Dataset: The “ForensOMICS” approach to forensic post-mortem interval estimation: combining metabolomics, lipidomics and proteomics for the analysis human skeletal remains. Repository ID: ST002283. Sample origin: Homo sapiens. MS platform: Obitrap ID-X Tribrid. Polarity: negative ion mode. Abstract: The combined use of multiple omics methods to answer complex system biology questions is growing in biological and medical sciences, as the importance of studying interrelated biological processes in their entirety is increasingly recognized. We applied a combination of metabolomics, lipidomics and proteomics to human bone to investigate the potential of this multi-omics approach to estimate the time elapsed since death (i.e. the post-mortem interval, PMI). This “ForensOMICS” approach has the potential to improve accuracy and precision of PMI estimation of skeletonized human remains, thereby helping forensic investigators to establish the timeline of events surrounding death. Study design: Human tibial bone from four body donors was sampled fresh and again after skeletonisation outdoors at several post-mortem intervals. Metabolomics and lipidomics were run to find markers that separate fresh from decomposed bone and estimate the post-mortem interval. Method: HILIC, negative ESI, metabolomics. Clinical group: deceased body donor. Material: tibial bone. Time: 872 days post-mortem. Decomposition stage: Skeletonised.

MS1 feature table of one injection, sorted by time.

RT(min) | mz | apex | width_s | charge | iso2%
8.47 | 729.6368 | 5.0e4 | 4 | - | -
8.47 | 867.4881 | 5.0e4 | 5 | 1 | -
8.48 | 668.5813 | 1.8e5 | 5 | 1 | -
8.48 | 537.5232 | 1.4e5 | 8 | - | -
8.48 | 1163.7459 | 5.0e4 | 6 | - | -
8.49 | 481.3288 | 2.8e5 | 79 | - | -
8.49 | 658.5521 | 8.5e4 | 5 | 1 | 42
8.49 | 811.5669 | 4.9e4 | 13 | - | -
8.49 | 978.7008 | 4.7e4 | 9 | - | -
8.51 | 628.5510 | 1.6e5 | 4 | - | -
8.52 | 618.5208 | 1.4e5 | 5 | 1 | 32
8.52 | 977.6967 | 6.3e4 | 7 | - | -
8.52 | 757.5880 | 6.0e4 | 7 | - | -
8.52 | 631.3450 | 4.8e4 | 34 | - | -
8.53 | 1004.7130 | 9.3e4 | 5 | 1 | -
8.53 | 774.6149 | 6.9e4 | 6 | 1 | -
8.54 | 674.4621 | 1.7e5 | 5 | 1 | 17
8.54 | 637.5868 | 1.2e5 | 5 | 1 | -
8.54 | 676.5168 | 5.8e4 | 7 | 1 | -
8.54 | 645.5398 | 5.6e4 | 8 | - | -
8.54 | 1002.7063 | 5.4e4 | 5 | 1 | -
8.54 | 511.4378 | 4.6e4 | 4 | - | -
8.55 | 800.6231 | 2.0e5 | 6 | 1 | 16
8.55 | 646.4583 | 5.3e4 | 7 | - | -
8.56 | 521.4668 | 2.7e5 | 5 | 1 | -
8.56 | 800.5393 | 7.2e4 | 5 | 1 | -
8.57 | 814.6577 | 5.2e4 | 5 | 1 | -
8.58 | 852.6539 | 9.9e4 | 7 | 1 | -
8.58 | 704.5467 | 8.2e4 | 11 | 1 | -
8.58 | 748.5348 | 8.0e4 | 5 | - | -
8.58 | 916.5782 | 6.4e4 | 6 | 1 | 50
8.58 | 984.5653 | 5.0e4 | 5 | - | -
8.58 | 654.5649 | 2.7e5 | 6 | - | -
8.58 | 602.5288 | 2.2e5 | 3 | 1 | 65
8.58 | 994.5940 | 2.0e5 | 5 | 1 | 16
8.58 | 629.5460 | 1.9e5 | 7 | 1 | -
8.58 | 649.5504 | 1.8e5 | 7 | 1 | 25
8.58 | 662.5472 | 1.6e5 | 5 | 1 | 35
8.58 | 848.5911 | 1.3e5 | 5 | 1 | 44
8.58 | 988.5768 | 8.5e4 | 5 | 1 | -
8.58 | 798.5961 | 8.0e4 | 7 | 1 | -
8.58 | 1056.5641 | 6.4e4 | 5 | 1 | -
8.58 | 644.4602 | 5.2e4 | 6 | 1 | -
8.60 | 741.5650 | 1.1e5 | 9 | 1 | -
8.60 | 1062.5809 | 8.9e4 | 6 | 1 | -
8.60 | 674.5475 | 5.2e4 | 5 | 1 | -
8.60 | 758.5675 | 5.0e4 | 6 | 1 | -
8.60 | 689.5658 | 5.0e4 | 9 | 1 | -
8.60 | 841.6017 | 4.9e4 | 4 | - | -
8.60 | 1075.7191 | 9.3e4 | 4 | 1 | -
8.60 | 600.3737 | 5.7e4 | 30 | - | -
8.60 | 640.5856 | 5.2e4 | 4 | - | -
8.61 | 676.5629 | 2.0e5 | 6 | 1 | 43
8.61 | 598.5396 | 8.9e4 | 5 | 1 | -
8.61 | 622.5392 | 7.3e4 | 6 | - | -
8.61 | 703.5817 | 6.0e4 | 4 | 1 | -
8.62 | 642.5209 | 1.9e5 | 5 | 1 | -
8.62 | 911.6439 | 1.7e5 | 5 | 1 | 21
8.62 | 873.6697 | 9.2e4 | 5 | 1 | -
8.62 | 826.6384 | 7.2e4 | 6 | 1 | -
8.62 | 997.6732 | 5.8e4 | 4 | 1 | -
8.63 | 875.6817 | 1.4e5 | 6 | 1 | -
8.63 | 893.6647 | 6.4e4 | 8 | - | -
8.63 | 979.6303 | 6.4e4 | 5 | 1 | -
8.63 | 631.5255 | 5.6e4 | 10 | - | -
8.64 | 717.5890 | 6.1e4 | 3 | - | -
8.65 | 640.5497 | 1.2e5 | 6 | - | -
8.65 | 662.5710 | 1.2e5 | 11 | - | -
8.65 | 1178.7733 | 9.1e4 | 5 | 1 | 33
8.65 | 705.6128 | 8.9e4 | 5 | 1 | -
8.66 | 726.6095 | 2.9e5 | 15 | - | -
8.66 | 626.5262 | 2.5e5 | 7 | - | -
8.66 | 793.5945 | 1.5e5 | 6 | 1 | -
8.66 | 1031.6858 | 1.1e5 | 5 | 1 | -
8.66 | 633.5916 | 9.6e4 | 5 | 1 | -
8.66 | 699.5944 | 7.3e4 | 5 | 1 | -
8.66 | 630.5213 | 5.8e4 | 5 | - | -
8.66 | 663.6025 | 5.5e4 | 8 | - | -
8.66 | 684.5550 | 5.1e4 | 5 | 1 | -
8.66 | 894.6639 | 4.7e4 | 6 | - | -
8.67 | 356.2789 | 2.8e5 | 5 | 1 | -
8.67 | 861.5794 | 6.8e4 | 5 | 1 | -
8.67 | 668.4642 | 5.6e4 | 5 | - | -
8.68 | 625.5584 | 1.8e5 | 6 | 1 | -
8.68 | 614.5257 | 1.8e5 | 6 | 1 | 36
8.68 | 655.5689 | 1.0e5 | 12 | - | -
8.68 | 885.6278 | 8.0e4 | 5 | 1 | -
8.69 | 589.5544 | 1.5e5 | 7 | 1 | -
8.69 | 1074.7157 | 1.5e5 | 6 | - | -
8.69 | 644.5366 | 1.2e5 | 5 | - | -
8.69 | 749.5369 | 1.1e5 | 10 | 1 | 45
8.69 | 1152.7571 | 7.1e4 | 6 | - | -
8.69 | 1142.7040 | 5.3e4 | 10 | - | -
8.70 | 828.6727 | 1.1e5 | 6 | 1 | -
8.70 | 723.5218 | 5.6e4 | 5 | - | -
8.72 | 855.6317 | 1.9e5 | 5 | 1 | 14
8.72 | 838.5548 | 9.2e4 | 6 | 1 | -
8.72 | 718.5730 | 6.3e4 | 6 | - | -
8.72 | 663.5733 | 4.7e4 | 11 | - | -
8.73 | 733.5914 | 2.5e5 | 5 | 1 | 15
8.73 | 852.5719 | 1.6e5 | 5 | 1 | 17
8.73 | 728.6029 | 9.2e4 | 5 | 1 | -
8.73 | 830.5787 | 8.5e4 | 4 | - | -
8.73 | 875.5999 | 5.7e4 | 6 | 1 | -
8.73 | 1153.7603 | 5.4e4 | 6 | - | -
8.73 | 815.5806 | 4.9e4 | 5 | 1 | -
8.74 | 723.5910 | 1.6e5 | 6 | 1 | -
8.74 | 755.6130 | 1.1e5 | 5 | 1 | -
8.74 | 685.4223 | 1.0e5 | 95 | - | -
8.74 | 591.5335 | 1.0e5 | 4 | 1 | -
8.74 | 862.6594 | 9.0e4 | 6 | 1 | -
8.74 | 699.6125 | 5.1e4 | 3 | 1 | -
8.75 | 838.6748 | 1.3e5 | 5 | 1 | -
8.75 | 954.8127 | 6.5e4 | 4 | 1 | -
8.75 | 720.5668 | 6.1e4 | 6 | 1 | -
8.75 | 769.5963 | 5.2e4 | 8 | - | -
8.76 | 869.6465 | 8.1e4 | 5 | 1 | -
8.76 | 565.5180 | 7.8e4 | 5 | 1 | -
8.76 | 688.5871 | 7.1e4 | 10 | 1 | -
8.76 | 473.4457 | 5.5e4 | 5 | - | -
8.76 | 920.5585 | 5.1e4 | 5 | - | -
8.77 | 829.6023 | 2.0e5 | 6 | - | -
8.78 | 846.6201 | 2.7e5 | 6 | 1 | 20
8.78 | 719.5620 | 1.3e5 | 5 | - | -
8.78 | 746.5686 | 8.5e4 | 6 | - | -
8.78 | 642.5656 | 8.4e4 | 5 | 1 | -
8.78 | 632.5360 | 4.9e4 | 8 | 1 | 50
8.79 | 914.6056 | 6.5e4 | 7 | 1 | -
8.79 | 797.6784 | 5.3e4 | 10 | - | -
8.79 | 728.5576 | 5.2e4 | 7 | - | -
8.80 | 700.5833 | 1.9e5 | 5 | 1 | 18
8.80 | 776.6000 | 1.0e5 | 6 | 1 | -
8.80 | 830.6061 | 9.0e4 | 6 | 1 | -
8.80 | 741.5895 | 8.2e4 | 5 | - | -
8.80 | 762.4546 | 7.5e4 | 49 | - | -
8.81 | 742.6186 | 2.0e5 | 6 | 1 | 19
8.81 | 732.5889 | 1.1e5 | 6 | - | -
8.81 | 893.6631 | 7.5e4 | 5 | 1 | -
8.82 | 1085.7178 | 1.4e5 | 7 | 1 | 33
8.84 | 846.6650 | 2.2e5 | 7 | 1 | 22
8.84 | 872.6803 | 7.5e4 | 4 | 1 | 38
8.84 | 798.6630 | 1.9e5 | 4 | 1 | 17
8.84 | 629.5449 | 1.6e5 | 7 | 1 | -
8.84 | 825.6218 | 1.1e5 | 7 | 1 | 21
8.84 | 726.5327 | 8.9e4 | 6 | 1 | -
8.84 | 606.3219 | 6.8e4 | 81 | - | -
8.84 | 895.7241 | 6.4e4 | 4 | 1 | -
8.85 | 672.5678 | 1.9e5 | 6 | 1 | 42
8.85 | 599.5267 | 1.6e5 | 5 | 1 | 29
8.85 | 1084.7085 | 6.8e4 | 6 | - | -
8.85 | 840.6531 | 5.9e4 | 5 | 1 | -
8.85 | 680.5424 | 5.4e4 | 5 | - | -
8.86 | 626.5452 | 9.6e4 | 4 | 1 | -
8.87 | 519.3886 | 6.7e4 | 32 | 1 | -
8.88 | 1088.7318 | 1.5e5 | 10 | 1 | 24
8.88 | 869.7782 | 9.1e4 | 6 | 1 | 31
8.88 | 755.6924 | 7.7e4 | 6 | 1 | -
8.88 | 1045.7255 | 5.6e4 | 8 | - | -
8.88 | 1156.7187 | 5.2e4 | 5 | 1 | -
8.89 | 656.5809 | 2.7e5 | 6 | 1 | 12
8.89 | 646.5520 | 1.4e5 | 5 | 1 | 37
8.89 | 423.4189 | 1.2e5 | 6 | 1 | -
8.89 | 628.5420 | 7.5e4 | 5 | - | -
8.89 | 845.6718 | 6.6e4 | 6 | - | -
8.89 | 521.4920 | 5.7e4 | 7 | - | -
8.90 | 910.6763 | 5.7e4 | 4 | 1 | -
8.90 | 882.6282 | 5.2e4 | 7 | - | -
8.90 | 1058.6925 | 4.7e4 | 5 | 1 | -
8.91 | 650.5705 | 2.3e5 | 5 | 1 | -
8.91 | 990.7059 | 2.2e5 | 5 | 1 | 17
8.91 | 640.5418 | 1.0e5 | 5 | - | -
8.91 | 411.2684 | 5.2e4 | 40 | - | -
8.91 | 814.6388 | 4.8e4 | 5 | 1 | -
8.92 | 785.6272 | 2.3e5 | 5 | 1 | 16
8.92 | 641.5454 | 1.3e5 | 6 | 1 | -
8.92 | 475.4503 | 9.8e4 | 5 | 1 | -
8.92 | 855.6177 | 6.7e4 | 5 | - | -
8.92 | 673.3918 | 6.2e4 | 65 | - | -
8.92 | 881.6260 | 5.5e4 | 8 | - | -
8.93 | 614.5260 | 2.2e5 | 6 | 1 | 29
8.93 | 676.5625 | 2.0e5 | 5 | 1 | 39
8.93 | 715.5820 | 1.0e5 | 6 | 1 | -
8.93 | 730.5724 | 5.3e4 | 7 | - | -
8.94 | 668.5810 | 1.3e5 | 6 | 1 | -
8.94 | 658.5522 | 7.5e4 | 5 | 1 | -
8.95 | 695.5958 | 2.0e5 | 7 | 1 | 16
8.95 | 766.5775 | 1.5e5 | 8 | 1 | -
8.95 | 652.5828 | 6.6e4 | 6 | 1 | -
8.96 | 915.6296 | 8.7e4 | 5 | 1 | -
8.97 | 654.5654 | 2.2e5 | 7 | 1 | -
8.97 | 1069.7247 | 1.9e5 | 6 | 1 | 25
8.97 | 987.6296 | 1.2e5 | 5 | 1 | 28
8.97 | 1061.6334 | 1.2e5 | 5 | 1 | -
8.97 | 644.5368 | 1.1e5 | 7 | - | -
8.97 | 797.6470 | 1.0e5 | 5 | 1 | -
8.97 | 1055.6167 | 7.9e4 | 5 | 1 | -
8.97 | 659.6326 | 6.2e4 | 6 | - | -
8.97 | 1123.6042 | 5.1e4 | 6 | 1 | -
8.97 | 844.6283 | 4.7e4 | 8 | - | -
8.98 | 993.6461 | 2.7e5 | 6 | 1 | 15
8.98 | 626.5262 | 2.1e5 | 7 | 1 | 30
8.98 | 847.6431 | 1.6e5 | 5 | 1 | 60
8.98 | 771.6129 | 1.0e5 | 7 | 1 | -
8.98 | 666.5611 | 1.0e5 | 6 | - | -
8.98 | 653.5460 | 8.0e4 | 7 | - | -
8.98 | 1139.7459 | 7.7e4 | 6 | 1 | -
8.98 | 863.7675 | 6.5e4 | 4 | 1 | -
8.98 | 693.5781 | 5.9e4 | 6 | - | -
8.98 | 680.5422 | 5.3e4 | 5 | - | -
8.98 | 787.5863 | 5.1e4 | 5 | 1 | -
8.99 | 602.5263 | 2.2e5 | 5 | 1 | 36
8.99 | 983.6170 | 5.0e4 | 6 | 1 | -
9.00 | 765.6223 | 1.7e5 | 5 | 1 | -
9.00 | 676.5864 | 1.5e5 | 8 | 1 | -
9.00 | 761.5705 | 1.3e5 | 5 | 1 | -
9.00 | 860.6346 | 1.1e5 | 6 | 1 | 44
9.00 | 938.6495 | 7.6e4 | 5 | 1 | -
9.00 | 473.3982 | 4.7e4 | 5 | - | -
9.01 | 721.5754 | 1.9e5 | 3 | - | -
9.01 | 645.5407 | 7.9e4 | 8 | - | -
9.01 | 997.6736 | 7.2e4 | 7 | 1 | 35
9.01 | 667.5627 | 5.8e4 | 11 | - | -
9.01 | 723.5487 | 5.5e4 | 6 | - | -
9.02 | 743.5805 | 2.4e5 | 7 | 1 | -
9.02 | 821.6286 | 1.0e5 | 5 | - | -
9.02 | 961.6130 | 7.6e4 | 5 | 1 | -
9.02 | 889.6142 | 6.6e4 | 6 | - | -
9.02 | 1035.6178 | 5.8e4 | 6 | 1 | -
9.03 | 967.6303 | 1.8e5 | 6 | 1 | 22
9.03 | 499.4138 | 7.5e4 | 4 | - | -
9.03 | 889.6779 | 5.7e4 | 7 | - | -
9.03 | 1029.6008 | 5.2e4 | 5 | 1 | -
9.04 | 1165.7619 | 8.7e4 | 6 | 1 | 51
9.04 | 912.6385 | 6.5e4 | 4 | 1 | -
9.04 | 883.6871 | 5.3e4 | 6 | - | -
9.04 | 834.6628 | 9.5e4 | 7 | - | -
9.04 | 834.6183 | 6.9e4 | 6 | - | -
9.04 | 628.5418 | 5.5e4 | 3 | - | -
9.05 | 619.5259 | 1.0e5 | 6 | 1 | -
9.05 | 670.5523 | 6.9e4 | 5 | - | -
9.06 | 680.5809 | 1.4e5 | 6 | 1 | -
9.06 | 769.6264 | 1.1e5 | 6 | - | -
9.06 | 721.6687 | 7.1e4 | 5 | 1 | -
9.06 | 746.5197 | 6.3e4 | 4 | 1 | -
9.07 | 742.6176 | 3.0e5 | 5 | 1 | 12
9.07 | 626.5703 | 1.3e5 | 5 | 1 | -
9.07 | 888.6744 | 9.9e4 | 9 | - | -
9.07 | 734.5873 | 8.2e4 | 6 | - | -
9.07 | 749.5849 | 7.8e4 | 5 | - | -
9.07 | 843.6167 | 6.8e4 | 9 | - | -
9.07 | 997.8967 | 5.7e4 | 3 | 1 | -
9.08 | 747.6070 | 1.8e5 | 5 | 1 | -
9.08 | 732.5882 | 1.4e5 | 5 | - | -
9.08 | 844.5934 | 7.6e4 | 4 | 1 | -
9.08 | 729.6233 | 5.8e4 | 5 | - | -
9.08 | 759.6097 | 5.4e4 | 6 | - | -
9.10 | 897.7392 | 9.4e4 | 5 | 1 | -
9.11 | 523.5076 | 2.6e5 | 6 | 1 | 7
9.11 | 671.5452 | 2.2e5 | 5 | 1 | 16
9.11 | 1032.7442 | 9.5e4 | 5 | - | -
9.11 | 529.4602 | 7.8e4 | 6 | 1 | -
9.12 | 951.7454 | 5.9e4 | 7 | - | -
9.12 | 739.5361 | 5.3e4 | 6 | 1 | -
9.14 | 722.6281 | 1.4e5 | 5 | 1 | -
9.14 | 810.7161 | 5.7e4 | 5 | 1 | -
9.15 | 603.5699 | 2.7e5 | 14 | 1 | -
9.15 | 923.7558 | 7.3e4 | 6 | 1 | -
9.15 | 894.6512 | 4.7e4 | 9 | - | -
9.16 | 726.6333 | 9.7e4 | 4 | - | -
9.16 | 977.7606 | 5.0e4 | 16 | - | -
9.17 | 922.6566 | 2.2e5 | 5 | 1 | 18
9.17 | 1102.7472 | 1.0e5 | 10 | 1 | 30
9.17 | 990.6442 | 6.7e4 | 5 | 1 | -
9.17 | 874.6100 | 6.4e4 | 26 | - | -
9.17 | 616.5413 | 5.2e4 | 6 | - | -
9.18 | 668.5811 | 1.1e5 | 5 | - | -
9.18 | 658.5538 | 6.8e4 | 7 | 1 | -
9.20 | 714.6039 | 5.1e4 | 6 | - | -
9.21 | 686.5834 | 2.4e5 | 5 | 1 | 32
9.21 | 629.5855 | 9.0e4 | 15 | 1 | -
9.21 | 682.5961 | 8.7e4 | 4 | - | -
9.21 | 1004.7218 | 8.1e4 | 5 | 1 | -
9.21 | 669.5831 | 5.2e4 | 7 | - | -
9.21 | 810.5897 | 5.1e4 | 4 | 1 | -
9.21 | 928.6768 | 4.9e4 | 5 | - | -
9.22 | 785.6268 | 8.3e4 | 6 | 1 | -
9.22 | 706.5950 | 5.7e4 | 11 | - | -
9.23 | 818.6256 | 1.7e5 | 4 | 1 | 55
9.23 | 896.6414 | 1.2e5 | 5 | 1 | -
9.23 | 670.5963 | 9.7e4 | 6 | 1 | -
9.23 | 964.6292 | 6.4e4 | 4 | 1 | -
9.23 | 672.5674 | 5.4e4 | 5 | - | -
9.23 | 797.6786 | 4.8e4 | 18 | - | -
9.24 | 997.6728 | 1.4e5 | 6 | 1 | 27
9.24 | 733.5805 | 1.0e5 | 15 | - | -
9.24 | 652.5862 | 8.0e4 | 7 | 1 | -
9.24 | 646.5523 | 6.4e4 | 5 | 1 | -
9.24 | 869.6314 | 6.2e4 | 8 | 1 | -
9.24 | 656.5813 | 5.2e4 | 4 | - | -
9.24 | 683.6000 | 4.9e4 | 5 | - | -
9.25 | 778.5654 | 1.6e5 | 5 | 1 | -
9.25 | 777.5679 | 9.0e4 | 7 | - | -
9.25 | 901.7021 | 6.1e4 | 4 | 1 | 41
9.25 | 861.5797 | 5.9e4 | 6 | 1 | -
9.26 | 793.5944 | 1.9e5 | 5 | - | -
9.26 | 565.5543 | 1.4e5 | 7 | - | -
9.26 | 732.5751 | 1.2e5 | 11 | - | -
9.26 | 1048.7477 | 6.4e4 | 7 | - | -
9.26 | 622.5758 | 5.5e4 | 7 | - | -
9.27 | 833.6711 | 2.0e5 | 5 | 1 | -
9.27 | 758.5645 | 8.1e4 | 3 | 1 | -
9.27 | 741.6276 | 6.3e4 | 9 | - | -
9.28 | 640.6229 | 1.3e5 | 5 | 1 | -
9.28 | 713.4134 | 6.1e4 | 42 | - | -
9.28 | 729.6006 | 5.7e4 | 6 | - | -
9.28 | 826.5508 | 4.8e4 | 4 | - | -
9.29 | 836.5802 | 2.4e5 | 5 | 1 | -
9.29 | 702.5784 | 2.2e5 | 6 | 1 | -
9.29 | 871.6873 | 2.1e5 | 5 | 1 | -
9.29 | 706.5574 | 1.6e5 | 7 | 1 | -
9.29 | 794.6094 | 1.4e5 | 8 | - | -
9.29 | 830.5650 | 1.1e5 | 5 | - | -
9.29 | 736.5265 | 7.8e4 | 4 | 1 | -
9.29 | 677.5816 | 7.8e4 | 5 | - | -
9.30 | 714.6208 | 2.2e5 | 5 | 1 | -
9.30 | 866.6727 | 6.2e4 | 4 | 1 | -
9.30 | 734.5284 | 5.9e4 | 7 | 1 | -
9.30 | 898.5513 | 5.9e4 | 5 | - | -
9.30 | 904.5686 | 5.4e4 | 6 | 1 | -
9.31 | 707.5925 | 2.9e5 | 7 | 1 | 16
9.31 | 682.5746 | 2.7e5 | 7 | 1 | -
9.31 | 752.5477 | 2.0e5 | 5 | - | -
9.31 | 758.5899 | 1.2e5 | 6 | 1 | -
9.31 | 884.6803 | 1.1e5 | 6 | 1 | 26
9.31 | 780.5956 | 6.1e4 | 5 | 1 | -
9.32 | 1180.7883 | 1.0e5 | 5 | 1 | 33
9.32 | 805.5827 | 7.6e4 | 5 | 1 | -
9.32 | 650.5705 | 5.6e4 | 5 | - | -
9.33 | 881.6255 | 9.1e4 | 4 | - | -
9.33 | 704.5932 | 7.9e4 | 8 | - | -
9.33 | 566.4883 | 4.8e4 | 4 | - | -
9.34 | 539.4691 | 6.7e4 | 5 | 1 | -
9.34 | 670.5525 | 6.1e4 | 6 | - | -
9.35 | 913.6593 | 2.9e5 | 5 | 1 | 16
9.35 | 656.5589 | 2.7e5 | 10 | 1 | -
9.35 | 716.5941 | 2.2e5 | 5 | - | -
9.36 | 926.6513 | 1.3e5 | 4 | 1 | 23
9.36 | 848.6352 | 9.9e4 | 4 | 1 | 52
9.36 | 981.6467 | 7.9e4 | 5 | 1 | -
9.37 | 760.6192 | 9.1e4 | 5 | - | -
9.37 | 661.6230 | 5.8e4 | 4 | - | -
9.37 | 577.5287 | 5.7e4 | 5 | - | -
9.37 | 770.6487 | 1.4e5 | 5 | 1 | -
9.37 | 678.4694 | 8.1e4 | 3 | 2 | -
9.37 | 923.7555 | 7.0e4 | 6 | 1 | -
9.38 | 591.5700 | 1.7e5 | 13 | 1 | -
9.38 | 910.6985 | 9.7e4 | 5 | 1 | -
9.38 | 870.6728 | 8.6e4 | 8 | - | -
9.38 | 836.7320 | 4.8e4 | 4 | - | -
9.38 | 798.6363 | 4.7e4 | 6 | 1 | -
9.39 | 948.5940 | 1.7e5 | 5 | 1 | -
9.39 | 810.6110 | 1.2e5 | 4 | 1 | -
9.39 | 890.6906 | 1.1e5 | 4 | 1 | -
9.39 | 870.5789 | 9.8e4 | 6 | 1 | 48
9.39 | 1047.7452 | 9.2e4 | 7 | - | -
9.39 | 1016.5810 | 8.9e4 | 5 | 1 | -
9.39 | 617.5853 | 8.9e4 | 10 | - | -
9.39 | 839.6443 | 8.2e4 | 5 | 1 | -
9.39 | 788.6595 | 6.7e4 | 5 | 1 | -
9.39 | 829.6087 | 6.6e4 | 4 | 1 | -
9.39 | 757.6114 | 6.5e4 | 6 | - | -
9.39 | 738.9202 | 5.5e4 | 5 | - | -
9.39 | 856.6851 | 5.0e4 | 4 | 1 | -
9.40 | 874.5920 | 2.7e5 | 5 | 1 | -
9.40 | 566.5578 | 5.4e4 | 6 | - | -
9.41 | 802.5904 | 2.6e5 | 6 | 1 | 53
9.41 | 780.5605 | 1.3e5 | 15 | - | -
9.41 | 942.5769 | 1.2e5 | 5 | 1 | -
9.41 | 756.6330 | 8.5e4 | 5 | - | -
9.41 | 1010.5636 | 8.0e4 | 5 | 1 | -
9.41 | 828.5904 | 6.5e4 | 6 | - | -
9.42 | 1048.7737 | 1.6e5 | 5 | 1 | 24
9.42 | 838.6408 | 1.5e5 | 5 | - | -
9.42 | 1011.6862 | 8.9e4 | 7 | 1 | -
9.42 | 896.5786 | 4.8e4 | 5 | - | -
9.43 | 796.5947 | 1.8e5 | 43 | - | -
9.43 | 565.5542 | 1.3e5 | 6 | - | -
9.43 | 753.6378 | 8.0e4 | 8 | 1 | -
9.43 | 775.4856 | 5.6e4 | 70 | - | -
9.43 | 876.5987 | 5.4e4 | 9 | - | -
9.43 | 687.6636 | 5.1e4 | 6 | - | -
9.43 | 714.4154 | 4.9e4 | 37 | - | -
9.44 | 830.6683 | 5.5e4 | 4 | - | -
9.44 | 1073.7599 | 6.1e4 | 9 | - | -
9.45 | 949.7710 | 4.7e4 | 6 | - | -
9.46 | 868.6853 | 2.1e5 | 4 | 1 | -
9.47 | 936.6726 | 4.7e4 | 4 | - | -
9.47 | 1053.7284 | 4.7e4 | 6 | 1 | -
9.47 | 893.7717 | 4.6e4 | 5 | - | -
9.49 | 501.4771 | 9.1e4 | 5 | 1 | -
